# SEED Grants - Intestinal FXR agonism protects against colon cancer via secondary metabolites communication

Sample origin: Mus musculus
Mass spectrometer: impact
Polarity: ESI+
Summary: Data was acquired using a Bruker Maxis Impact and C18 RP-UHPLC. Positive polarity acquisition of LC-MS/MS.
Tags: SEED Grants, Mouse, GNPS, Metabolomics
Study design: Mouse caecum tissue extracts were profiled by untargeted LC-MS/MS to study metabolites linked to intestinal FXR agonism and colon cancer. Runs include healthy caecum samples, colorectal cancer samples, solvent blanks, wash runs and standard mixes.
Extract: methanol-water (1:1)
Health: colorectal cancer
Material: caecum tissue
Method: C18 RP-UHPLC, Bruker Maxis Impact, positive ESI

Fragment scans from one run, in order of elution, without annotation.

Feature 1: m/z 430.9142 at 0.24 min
(104.1078;11), (134.0199;15), (158.9579;14), (164.9215;31), (169.9842;17), (185.9570;13), (187.9937;10), (191.0391;100), (191.0754;72), (192.0396;17), (196.8637;9), (200.0386;23), (221.0175;26), (258.1092;14)

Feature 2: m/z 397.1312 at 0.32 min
(104.0521;7), (127.0323;7), (169.0109;5), (169.0334;8), (185.0980;6), (186.1015;13), (203.0526;63), (215.0155;100), (216.0232;9), (217.0294;5), (217.0674;80), (221.0537;6), (223.0383;5), (230.0874;5)

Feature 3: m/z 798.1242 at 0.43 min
(160.0750;100), (161.0786;11), (177.1012;8), (622.0283;20), (623.0318;3)

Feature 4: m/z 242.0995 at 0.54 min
(107.1086;7), (116.0536;7), (118.0650;6), (120.9551;8), (129.0648;6), (131.0892;6), (137.0797;7), (157.0634;10), (170.0641;7), (183.0748;6), (183.1194;6), (196.1040;7), (212.1059;18), (240.0995;100)

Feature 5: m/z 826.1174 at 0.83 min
(188.0696;33), (189.0726;4), (205.0951;8), (622.0286;100), (623.0311;12)

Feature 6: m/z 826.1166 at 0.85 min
(146.0591;3), (188.0696;30), (189.0725;3), (205.0965;11), (540.0037;2), (622.0292;100), (623.0323;13)

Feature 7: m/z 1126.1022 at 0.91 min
(146.0581;5), (188.0698;100), (189.0704;6), (205.0974;46), (206.1080;5), (207.1001;4), (227.0788;18), (249.0628;15), (317.0049;4), (728.0846;4), (830.1031;4), (922.0056;34), (922.3967;5), (923.0193;16)

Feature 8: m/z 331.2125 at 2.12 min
(96.9404;8), (99.0439;7), (105.0353;31), (115.0567;7), (128.0564;8), (149.0256;7), (149.0595;100), (154.0481;7), (155.9588;6), (165.0734;6), (173.1269;13), (208.9735;6), (229.0737;8), (295.1934;6)

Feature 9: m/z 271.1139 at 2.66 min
(72.9676;12), (119.1124;7), (134.0606;15), (145.0981;6), (146.0602;11), (148.0760;38), (160.0746;28), (161.0854;6), (162.9149;6), (163.1319;6), (173.1099;6), (174.0907;34), (190.1207;100), (191.1236;15)

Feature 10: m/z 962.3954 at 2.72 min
(199.1066;12), (203.0595;13), (314.1349;28), (401.1714;17), (530.2012;11), (558.1980;11), (629.2767;22), (645.2344;14), (646.2381;15), (718.3275;100), (719.3273;39), (758.3192;29), (944.3873;16), (962.3835;48)

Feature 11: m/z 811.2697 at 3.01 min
(136.0751;24), (159.0760;22), (187.0699;51), (205.0811;92), (302.0964;23), (314.1341;31), (346.0868;22), (383.1562;28), (401.1645;35), (417.1244;48), (629.2772;51), (695.2145;30), (718.3237;100), (719.3286;36)

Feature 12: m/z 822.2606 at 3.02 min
(159.0760;36), (187.0711;52), (205.0801;100), (302.0980;31), (314.1314;31), (346.0860;35), (383.1533;27), (417.1233;58), (629.2775;39), (718.3212;94), (719.3222;31), (740.3039;45), (782.2907;34), (782.7838;45)

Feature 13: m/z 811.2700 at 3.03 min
(159.0756;24), (187.0712;36), (205.0816;100), (302.0957;28), (314.1352;38), (383.1572;31), (401.1667;39), (417.1249;47), (552.1926;24), (580.1904;27), (629.2794;57), (695.2114;36), (718.3271;89), (719.3248;34)

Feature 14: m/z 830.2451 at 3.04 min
(159.0744;44), (187.0727;21), (205.0791;39), (298.1325;21), (318.1645;19), (417.1209;33), (718.3190;56), (745.7335;20), (746.2446;29), (782.2773;42), (790.2697;100), (790.7624;85), (791.2721;32), (793.2803;47)

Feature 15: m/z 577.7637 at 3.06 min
(120.0805;100), (129.0650;35), (129.1008;52), (144.0642;22), (171.0758;85), (189.0862;88), (199.0711;24), (203.1027;27), (217.0808;97), (226.1201;40), (231.0937;29), (244.1274;32), (279.1702;32), (300.1199;22)

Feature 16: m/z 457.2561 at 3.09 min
(105.0659;77), (181.0584;38), (188.0997;55), (194.1289;26), (197.1280;30), (199.0696;31), (216.0975;100), (225.1680;26), (237.1332;88), (239.1509;39), (254.1594;41), (285.0745;72), (286.1367;39), (316.1562;30)

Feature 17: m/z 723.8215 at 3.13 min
(129.1021;15), (184.1077;13), (185.0919;16), (203.1013;43), (204.0993;10), (244.1278;16), (263.0820;10), (301.1486;10), (477.2013;13), (608.7823;17), (609.2732;19), (664.2832;10), (715.3243;10), (723.8231;100)

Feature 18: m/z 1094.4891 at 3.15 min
(175.1071;26), (217.0819;22), (232.1293;17), (274.1022;12), (289.1498;31), (418.1894;19), (505.2250;45), (618.3086;13), (811.8583;13), (820.8660;100), (821.3698;83), (821.8704;34), (822.3723;15), (876.3572;17)

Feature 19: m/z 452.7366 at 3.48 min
(112.0871;14), (120.0807;34), (157.1063;18), (192.1138;14), (195.1114;30), (209.1391;21), (237.1346;35), (254.1629;17), (263.1375;100), (264.1407;14), (361.1854;20), (371.2052;18), (380.2408;17), (408.2351;43)

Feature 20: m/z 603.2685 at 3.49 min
(227.0583;22), (245.0679;41), (246.0715;4), (263.0790;100), (264.0830;9), (281.0897;10), (415.1634;98), (416.1669;19), (417.1679;3), (433.1721;7)

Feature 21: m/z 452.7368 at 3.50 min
(112.0883;19), (120.0800;35), (157.1023;18), (192.1120;18), (195.1131;31), (209.1391;29), (237.1346;37), (254.1581;18), (263.0792;24), (263.1368;100), (264.1412;18), (361.1843;30), (371.2042;18), (408.2323;56)

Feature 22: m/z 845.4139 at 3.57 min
(159.0916;20), (286.1127;36), (316.1311;45), (354.1722;17), (368.1248;19), (399.1943;32), (487.1885;19), (556.2142;27), (567.1771;17), (584.2097;36), (697.2926;33), (714.3198;34), (828.3879;27), (845.4186;100)

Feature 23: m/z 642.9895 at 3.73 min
(91.0556;32), (129.1017;60), (136.0738;100), (173.1271;34), (191.0653;36), (229.1139;32), (249.1063;41), (270.1738;35), (426.2589;30), (522.2839;30), (550.8032;35), (588.2332;28), (602.0107;31), (641.3611;30)

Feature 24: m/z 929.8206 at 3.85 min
(272.1714;59), (299.2191;22), (327.2129;100), (328.2155;28), (371.2362;40), (457.1895;13), (511.2651;30), (541.3406;31), (546.7812;14), (602.7888;13), (619.8425;41), (620.3373;12), (718.8525;17), (775.8907;16)

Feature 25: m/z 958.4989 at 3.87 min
(286.1133;33), (300.1635;20), (399.1967;23), (511.2088;20), (543.2515;25), (652.2755;22), (659.3319;24), (669.2978;29), (697.2967;25), (810.3781;36), (827.4020;30), (828.4077;25), (941.4679;18), (958.4945;100)

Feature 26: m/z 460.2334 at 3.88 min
(116.0511;7), (125.0936;6), (161.0984;6), (182.0961;18), (183.1010;100), (184.1055;17), (197.1293;6), (233.0447;9), (260.9037;6), (268.0268;7), (285.9955;12), (313.1751;6), (331.0941;6), (402.9050;6)

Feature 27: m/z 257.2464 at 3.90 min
(119.0511;10), (137.0221;18), (149.0223;9), (152.0606;19), (153.0686;22), (157.0639;14), (158.0648;9), (181.0624;18), (199.0758;75), (200.0758;34), (227.0667;30), (228.0723;11), (237.0506;16), (255.0646;100)

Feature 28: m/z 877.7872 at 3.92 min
(272.1700;100), (310.1379;25), (371.2420;53), (457.1913;28), (510.2394;15), (541.3474;59), (619.8453;45), (620.3427;45), (620.8545;19), (669.4095;24), (695.3125;24), (766.3394;24), (767.3498;15), (782.4863;20)

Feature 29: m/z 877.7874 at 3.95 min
(171.1121;13), (269.0720;100), (270.0735;9), (272.1740;42), (328.1469;9), (371.2414;23), (457.1953;10), (471.1873;13), (541.3441;26), (619.8434;38), (620.3437;22), (620.8377;10), (669.3958;21), (695.3058;9)

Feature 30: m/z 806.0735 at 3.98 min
(187.1425;51), (212.1043;13), (215.1402;76), (344.1787;100), (345.1842;20), (444.1691;53), (445.1722;23), (457.2675;28), (546.7664;27), (547.2738;22), (655.2697;33), (708.4009;12), (768.3652;22), (769.3569;14)

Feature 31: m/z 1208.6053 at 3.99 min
(187.1415;20), (215.1371;43), (344.1806;100), (345.1782;17), (429.2658;14), (444.1713;31), (457.2686;27), (458.2674;11), (979.9808;34), (980.4673;44), (981.4808;10), (1092.5325;38), (1093.5381;28), (1208.6053;50)

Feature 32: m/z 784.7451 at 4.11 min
(167.0799;88), (183.1472;53), (185.0890;32), (211.1428;49), (231.0582;22), (339.2012;44), (397.1308;100), (415.1400;30), (496.2009;49), (514.2132;32), (613.3459;25), (750.4103;36), (750.9147;55), (751.4188;24)

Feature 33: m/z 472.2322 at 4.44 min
(181.0852;4), (182.0946;8), (183.1017;100), (184.1051;12), (185.1069;3), (196.1126;3), (197.1171;30), (198.1204;4)

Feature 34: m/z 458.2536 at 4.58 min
(182.0938;2), (183.1016;16), (196.1102;5), (197.1173;100), (198.1208;11)

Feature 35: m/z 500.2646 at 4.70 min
(196.1106;3), (197.1176;39), (198.1204;5), (210.1262;4), (211.1327;100), (212.1368;15), (500.2643;21)

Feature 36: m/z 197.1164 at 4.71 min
(130.0766;5), (155.0829;45), (155.1714;4), (156.0936;4), (157.0893;4), (166.0624;5), (166.0749;6), (179.0695;4), (180.0827;12), (181.0837;17), (182.0926;62), (183.0940;15), (195.1008;14), (197.1180;100)

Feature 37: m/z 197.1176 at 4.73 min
(139.0323;7), (153.0599;8), (154.0755;10), (155.0830;25), (155.1321;6), (156.0884;13), (166.0767;17), (167.0807;9), (175.0267;6), (180.0779;13), (181.0877;20), (182.0939;41), (195.1021;8), (197.1184;100)

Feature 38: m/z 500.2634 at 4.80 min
(196.1101;3), (197.1171;13), (210.1265;5), (211.1329;100), (212.1365;14), (500.2655;5)

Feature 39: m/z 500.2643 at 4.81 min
(196.1110;3), (197.1171;18), (198.1206;2), (210.1268;6), (211.1329;100), (212.1362;14), (500.2639;7)

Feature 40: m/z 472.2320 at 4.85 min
(147.1205;7), (165.0680;5), (183.1007;100), (184.1079;23), (185.1057;9), (187.1039;7), (187.1429;6), (211.0961;15), (253.0939;9), (270.9729;9), (311.0796;6), (326.1154;7), (366.1375;5), (416.2094;6)

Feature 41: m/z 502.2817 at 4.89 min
(179.0940;3), (196.1106;9), (197.1172;100), (198.1207;13), (210.1272;5), (211.1323;89), (212.1373;18), (487.2593;4), (502.2798;68)

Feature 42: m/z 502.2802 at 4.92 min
(179.0903;2), (196.1115;10), (197.1175;100), (198.1208;13), (210.1274;8), (211.1329;76), (212.1360;13), (487.2542;3), (502.2799;56)

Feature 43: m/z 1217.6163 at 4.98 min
(217.1170;100), (373.2179;38), (460.2548;22), (547.2796;31), (676.3249;15), (763.3588;43), (764.3646;18), (864.4067;49), (865.4044;25), (977.4915;29), (978.4886;14), (1140.5453;38), (1141.5472;17), (1211.5828;23)

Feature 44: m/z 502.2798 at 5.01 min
(196.1109;4), (197.1172;34), (198.1206;7), (210.1255;4), (211.1331;100), (212.1358;21), (500.2628;9), (502.2794;10)

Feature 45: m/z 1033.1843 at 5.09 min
(120.0797;100), (129.1017;22), (136.0744;15), (169.0957;17), (200.1372;16), (230.1123;16), (258.1432;60), (426.2313;40), (493.9127;19), (576.3115;19), (683.3709;18), (740.3696;14), (749.3871;17), (812.4144;38)

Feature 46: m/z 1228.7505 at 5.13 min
(120.0823;30), (129.1010;46), (136.0756;34), (138.0537;24), (187.0711;27), (204.0872;29), (230.1120;27), (258.1433;100), (270.1084;37), (426.2325;61), (554.3268;28), (587.2084;23), (812.4106;33), (1170.5876;27)

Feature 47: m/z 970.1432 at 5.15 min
(120.0807;100), (129.1021;23), (136.0751;23), (213.0845;15), (230.1122;30), (258.1432;74), (270.1075;15), (355.1229;15), (359.1736;17), (426.2329;30), (549.1946;21), (567.2020;49), (683.3734;22), (812.4123;27)

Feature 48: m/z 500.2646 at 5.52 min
(196.1088;5), (197.1180;74), (198.1217;16), (210.1270;9), (211.1327;100), (212.1363;28), (374.1959;18), (375.2014;11), (387.1661;4), (388.1693;4), (402.1847;6), (482.2510;3), (485.2394;6), (500.2654;42)

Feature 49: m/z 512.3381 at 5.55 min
(117.0924;7), (182.0933;8), (210.1217;8), (211.1304;19), (212.1334;10), (220.1708;7), (241.1065;6), (242.1169;7), (330.9779;7), (358.2063;7), (484.3513;9), (494.3245;8), (496.3389;7), (512.3345;100)

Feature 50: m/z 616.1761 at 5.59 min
(498.1516;3), (543.1472;1), (555.1664;3), (556.1722;1), (557.1631;39), (558.1652;13), (559.1676;2), (614.1813;7), (616.1759;100)

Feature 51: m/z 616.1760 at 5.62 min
(498.1483;3), (499.1512;1), (543.1459;1), (555.1681;3), (556.1703;1), (557.1624;47), (558.1656;16), (559.1668;3), (614.1808;6), (616.1754;100)

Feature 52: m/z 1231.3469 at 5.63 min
(498.1550;6), (542.1351;3), (560.1566;2), (569.1899;3), (571.1790;23), (572.1827;7), (598.1576;3), (613.1728;7), (614.1810;4), (615.1679;100), (616.1725;42), (617.1772;11), (1229.3433;5), (1231.3453;46)

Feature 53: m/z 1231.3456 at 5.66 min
(120.0798;4), (290.1010;4), (344.1299;4), (567.2014;6), (571.1769;26), (572.1784;10), (613.1754;10), (614.1877;5), (615.1679;100), (616.1681;57), (617.1710;11), (688.3911;4), (1229.3408;9), (1231.3430;51)

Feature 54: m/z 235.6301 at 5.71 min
(131.0715;2), (146.0577;3), (147.0416;3), (155.0824;3), (162.0529;2), (163.0625;5), (169.0868;4), (181.0861;6), (182.0949;12), (183.1013;100), (184.1057;18), (196.1082;3), (197.1170;35), (198.1204;10)

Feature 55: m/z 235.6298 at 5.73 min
(99.0656;6), (118.0692;4), (130.0657;4), (131.0710;4), (146.0632;7), (162.0554;6), (166.0755;9), (169.0890;5), (181.0846;9), (182.0947;11), (183.1028;100), (184.1058;16), (196.1121;5), (197.1162;28)

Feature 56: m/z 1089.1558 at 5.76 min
(120.0804;78), (213.0856;30), (230.1132;20), (240.1318;21), (258.1440;82), (270.1098;31), (385.1345;24), (426.2351;35), (549.1913;30), (554.3280;21), (567.2037;100), (568.2061;27), (812.4097;31), (1039.5365;19)

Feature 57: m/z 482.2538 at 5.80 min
(196.1108;12), (197.1177;91), (198.1209;14), (210.1262;5), (211.1335;100), (212.1363;16), (213.1406;2), (276.1722;4), (277.1791;4), (304.1651;2), (467.2292;6), (482.2529;56)

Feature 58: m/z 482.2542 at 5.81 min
(196.1084;6), (197.1168;99), (198.1198;12), (210.1283;6), (211.1331;100), (212.1374;14), (276.1736;3), (277.1770;3), (467.2304;6), (482.2536;47)

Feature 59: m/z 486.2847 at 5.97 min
(196.1106;11), (197.1171;100), (198.1205;14), (210.1264;3), (211.1328;49), (212.1367;8), (471.2630;2), (486.2845;42)

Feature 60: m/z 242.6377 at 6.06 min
(98.0531;4), (118.0658;4), (120.0773;2), (162.0538;3), (163.0641;8), (182.0948;4), (183.0977;7), (195.1035;2), (196.1099;18), (197.1173;100), (198.1212;20), (211.1290;10), (212.1494;3), (214.1221;3)

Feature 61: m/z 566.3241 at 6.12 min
(86.0965;4), (104.1065;29), (125.0004;12), (163.0135;4), (184.0730;100), (185.0709;4), (216.9779;4), (228.9822;4), (385.2752;3), (455.1988;4), (473.1981;15), (474.2023;6), (495.3274;4), (548.3047;3)

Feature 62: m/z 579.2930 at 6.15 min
(98.9857;21), (135.1143;8), (155.0097;100), (165.1673;10), (184.0728;44), (203.1829;10), (263.2476;9), (337.2715;49), (343.1952;9), (479.1848;25), (480.1852;11), (494.3241;11), (497.1988;44), (498.2019;11)

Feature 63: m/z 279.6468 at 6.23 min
(86.0984;11), (104.1085;17), (118.9216;13), (125.0003;53), (136.9299;28), (154.9413;19), (162.9485;14), (172.9512;26), (180.9568;12), (181.0263;12), (184.0736;100), (190.9624;55), (216.9790;37), (240.0978;21)

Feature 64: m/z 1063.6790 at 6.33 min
(104.1080;16), (184.0736;38), (483.2508;3), (502.3318;5), (520.3423;100), (521.3454;25), (522.3478;4), (526.3319;4), (542.3244;7), (543.3281;2), (544.3425;96), (545.3459;25), (546.3495;4), (1063.6777;29)

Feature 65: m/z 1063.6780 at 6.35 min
(104.1079;24), (184.0734;48), (483.2508;13), (502.3305;6), (520.3419;100), (521.3459;27), (522.3474;4), (526.3308;5), (542.3237;26), (543.3271;8), (544.3415;88), (545.3453;26), (546.3478;5), (1063.6753;21)

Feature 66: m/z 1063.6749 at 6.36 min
(104.1068;46), (184.0729;39), (483.2506;46), (502.3293;7), (520.3418;87), (521.3420;18), (526.3221;8), (542.3255;100), (543.3199;32), (544.3420;75), (545.3409;18), (590.3272;6), (1061.6635;10), (1063.6768;19)

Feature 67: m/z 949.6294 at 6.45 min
(184.0728;100), (185.0759;6), (459.2518;3), (478.3305;3), (496.3410;49), (497.3458;12), (518.3217;6)

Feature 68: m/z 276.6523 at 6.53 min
(98.9843;15), (104.1085;57), (112.9906;19), (118.9228;16), (136.9309;23), (149.0120;22), (162.9463;28), (167.0234;20), (180.9569;23), (184.0729;100), (190.9620;50), (210.9660;21), (216.9788;64), (228.9788;26)

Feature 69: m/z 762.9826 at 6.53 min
(104.1074;100), (184.0736;19), (313.2753;11), (459.2490;10), (478.3308;28), (479.3368;8), (485.7790;9), (486.7779;6), (496.3412;20), (515.3137;57), (515.8172;32), (516.3203;10), (518.3212;8), (762.9809;42)

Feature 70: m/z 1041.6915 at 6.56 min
(104.1075;16), (184.0731;44), (185.0758;2), (478.3294;6), (496.3406;100), (497.3443;24), (498.3466;4), (528.3463;5), (546.3564;97), (547.3601;27), (548.3632;5), (1041.6903;27)

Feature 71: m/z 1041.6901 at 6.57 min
(104.1076;25), (184.0728;71), (459.2501;11), (478.3293;6), (485.2610;7), (496.3402;95), (497.3434;27), (518.3223;23), (519.3246;10), (522.3539;14), (544.3398;22), (546.3553;100), (547.3600;29), (1041.6895;23)

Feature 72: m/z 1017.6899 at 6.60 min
(104.1071;9), (184.0727;100), (185.0763;6), (478.3340;3), (485.2632;3), (496.3402;64), (497.3430;16), (498.3449;4), (518.3199;6), (522.3553;42), (523.3581;9), (544.3341;6), (1015.6737;3), (1017.6865;14)

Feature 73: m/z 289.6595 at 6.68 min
(104.1092;27), (112.9903;18), (125.0002;32), (136.9314;16), (149.0121;16), (184.0729;100), (190.9623;40), (196.9310;15), (214.9394;32), (216.9785;53), (237.9923;32), (240.0985;19), (256.0041;46), (274.0134;18)

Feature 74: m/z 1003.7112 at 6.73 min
(104.1074;18), (184.0728;15), (480.3445;13), (481.3492;5), (482.3602;100), (483.3638;26), (484.3688;3), (485.2661;2), (504.3436;5), (522.3545;51), (523.3588;11), (524.3626;3), (544.3390;5), (1003.7114;11)

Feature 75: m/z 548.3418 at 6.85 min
(104.1071;12), (105.1136;2), (125.0001;5), (173.0242;2), (184.0738;100), (185.0738;6), (333.2793;11), (334.2932;2), (407.3181;12), (408.3211;2), (486.2753;3), (487.2787;3), (530.3600;3), (531.3517;2)

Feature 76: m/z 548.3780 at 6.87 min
(104.1087;13), (125.0010;4), (184.0749;100), (185.0788;6), (258.1119;3), (365.3106;2), (530.3666;5), (548.3778;19)

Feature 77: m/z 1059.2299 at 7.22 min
(104.1070;25), (184.0725;30), (487.2788;29), (488.2839;6), (506.3567;8), (524.3716;100), (525.3754;30), (526.3738;6), (538.3872;4), (546.3522;90), (547.3555;25), (548.3557;4), (1047.7396;10), (1048.7382;10)

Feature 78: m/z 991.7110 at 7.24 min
(104.1081;15), (184.0741;26), (487.2867;7), (506.3580;3), (524.3713;100), (525.3755;27), (526.3781;4), (546.3519;10), (547.3709;3)

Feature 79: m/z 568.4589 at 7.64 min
(102.0935;7), (104.1102;8), (123.1160;11), (184.0732;36), (185.0710;9), (264.2736;12), (296.0253;7), (307.2065;10), (311.2933;42), (342.1771;8), (368.3523;100), (369.3548;25), (566.3323;9), (568.4599;23)

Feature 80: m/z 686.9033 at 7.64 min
(126.0545;16), (144.0658;15), (184.0745;28), (186.0767;16), (204.0892;7), (252.2669;13), (264.2676;100), (265.2695;13), (282.2818;12), (290.0868;22), (374.3019;17), (502.5044;9), (504.5121;8), (520.5055;11)

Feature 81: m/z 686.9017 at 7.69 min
(126.0534;9), (127.0372;11), (144.0709;12), (184.0716;15), (186.0730;26), (187.0761;9), (204.0845;32), (232.0772;10), (264.2678;100), (265.2742;26), (290.0869;14), (374.3037;10), (520.5131;18), (521.5176;9)

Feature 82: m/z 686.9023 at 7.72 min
(138.0527;8), (144.0668;8), (168.0685;10), (184.0746;40), (186.0741;36), (197.0401;7), (200.0562;7), (204.0838;12), (252.2684;15), (264.2676;100), (265.2635;11), (282.2749;11), (290.0866;14), (520.5104;12)

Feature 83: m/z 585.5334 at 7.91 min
(104.1077;21), (170.9929;9), (184.0735;63), (203.0199;7), (225.0440;7), (304.2605;100), (305.2657;25), (335.1684;10), (336.1641;8), (337.1626;21), (340.1621;10), (552.4020;27), (553.4086;8), (558.0215;8)

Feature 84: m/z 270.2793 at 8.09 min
(99.0852;5), (102.0945;5), (107.0871;17), (111.1112;6), (130.1228;6), (134.1031;7), (158.1582;6), (162.0945;6), (172.0836;6), (173.9896;6), (177.1115;5), (186.0873;6), (239.9105;5), (270.2758;100)

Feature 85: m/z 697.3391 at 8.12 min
(133.0841;8), (184.0716;34), (337.0249;17), (337.2744;7), (393.0866;25), (469.1139;5), (525.1799;31), (526.1797;7), (581.2427;100), (582.2466;34), (637.3054;56), (638.3129;17), (659.2888;70), (660.3007;10)

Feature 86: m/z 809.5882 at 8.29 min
(146.9823;14), (184.0726;100), (185.0777;3), (502.3296;12), (503.3287;3), (603.5337;3), (622.4891;3), (623.4924;4), (625.5147;4), (747.4846;5), (749.5059;4), (806.5607;6), (807.5666;3), (809.5874;3)

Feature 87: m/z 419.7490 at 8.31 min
(86.0987;40), (125.0003;87), (140.9881;31), (142.9988;24), (163.0147;98), (170.9942;22), (172.9886;22), (174.9898;32), (184.0744;100), (189.0048;50), (191.0007;27), (203.0211;33), (334.1697;28), (335.1613;28)

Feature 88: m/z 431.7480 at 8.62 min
(86.0979;19), (124.9994;45), (140.9857;31), (142.9782;22), (163.0143;100), (166.9986;24), (181.0233;20), (184.0724;95), (189.0055;29), (190.9995;21), (205.0161;19), (209.0084;26), (419.2547;38), (420.2565;19)

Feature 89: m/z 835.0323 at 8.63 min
(184.0727;100), (185.0747;5), (363.9857;4), (478.3288;44), (479.3311;10), (496.2345;7), (497.2352;4), (514.2454;5), (550.3289;53), (551.3312;15), (552.3365;3), (568.2344;3), (623.5020;7), (624.5091;6)

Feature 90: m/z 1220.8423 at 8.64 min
(146.9816;3), (184.0728;100), (185.0757;6), (645.4846;16), (646.4904;8), (769.4773;18), (770.4776;8), (771.4957;3), (806.5693;34), (807.5717;19), (808.5810;6), (828.5507;50), (829.5569;28), (830.5551;5)

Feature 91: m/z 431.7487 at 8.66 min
(86.0986;16), (125.0005;40), (140.9869;29), (163.0148;73), (166.9995;19), (174.9872;16), (181.0231;16), (184.0728;100), (186.9871;15), (189.0040;12), (205.0159;11), (215.0180;11), (382.1713;13), (419.2542;29)
